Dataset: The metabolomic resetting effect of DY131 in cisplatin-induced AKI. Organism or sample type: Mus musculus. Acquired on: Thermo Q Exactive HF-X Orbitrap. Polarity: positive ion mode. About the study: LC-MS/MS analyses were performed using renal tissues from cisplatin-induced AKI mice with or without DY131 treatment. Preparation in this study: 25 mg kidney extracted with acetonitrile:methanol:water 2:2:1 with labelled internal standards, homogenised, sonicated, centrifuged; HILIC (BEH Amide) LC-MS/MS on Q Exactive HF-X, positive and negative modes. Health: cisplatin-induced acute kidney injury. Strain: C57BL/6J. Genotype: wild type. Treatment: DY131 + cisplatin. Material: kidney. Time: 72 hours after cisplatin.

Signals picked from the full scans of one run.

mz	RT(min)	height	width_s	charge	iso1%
855.8	4.73	2.3e5	17	-	-
769.1	4.73	2.0e5	6	-	-
754.1	4.73	1.8e5	5	-	-
91.1	4.73	1.4e5	7	-	-
754.5	4.73	1.4e5	6	-	-
226.2	4.73	1.3e5	19	-	-
264.1	4.73	9.3e4	14	-	-
199.1	4.73	9.2e4	6	-	-
657.4	4.73	7.9e4	7	-	-
302.1	4.73	7.6e4	4	-	-
402.2	4.73	6.6e4	7	-	-
657.1	4.73	6.3e4	7	-	-
289.1	4.73	5.5e4	6	-	-
613.3	4.73	3.4e4	8	-	-
144.1	4.74	4.1e5	6	-	-
811.1	4.74	4.1e5	10	1	44
796.5	4.74	4.1e5	13	1	54
811.8	4.74	3.4e5	7	-	-
798.2	4.74	3.3e5	5	-	-
783.5	4.74	2.6e5	4	-	-
768.8	4.74	2.6e5	6	-	-
107.0	4.74	2.4e5	6	-	-
149.1	4.74	2.1e5	6	-	-
783.8	4.74	1.9e5	6	-	-
798.5	4.74	1.9e5	6	-	-
131.0	4.74	1.9e5	5	-	-
870.9	4.74	1.4e5	15	-	-
446.3	4.74	1.0e5	4	-	-
534.3	4.74	9.6e4	5	-	-
634.9	4.74	7.6e4	6	-	-
490.3	4.74	7.1e4	4	-	-
928.9	4.74	5.7e4	6	-	-
142.1	4.74	4.4e4	7	-	-
625.3	4.74	3.4e4	9	-	-
310.2	4.74	3.2e4	7	-	-
840.8	4.76	4.2e5	9	1	45
825.8	4.76	3.7e5	10	1	39
826.5	4.76	3.7e5	9	1	72
812.8	4.76	3.6e5	4	-	-
841.2	4.76	2.9e5	9	-	-
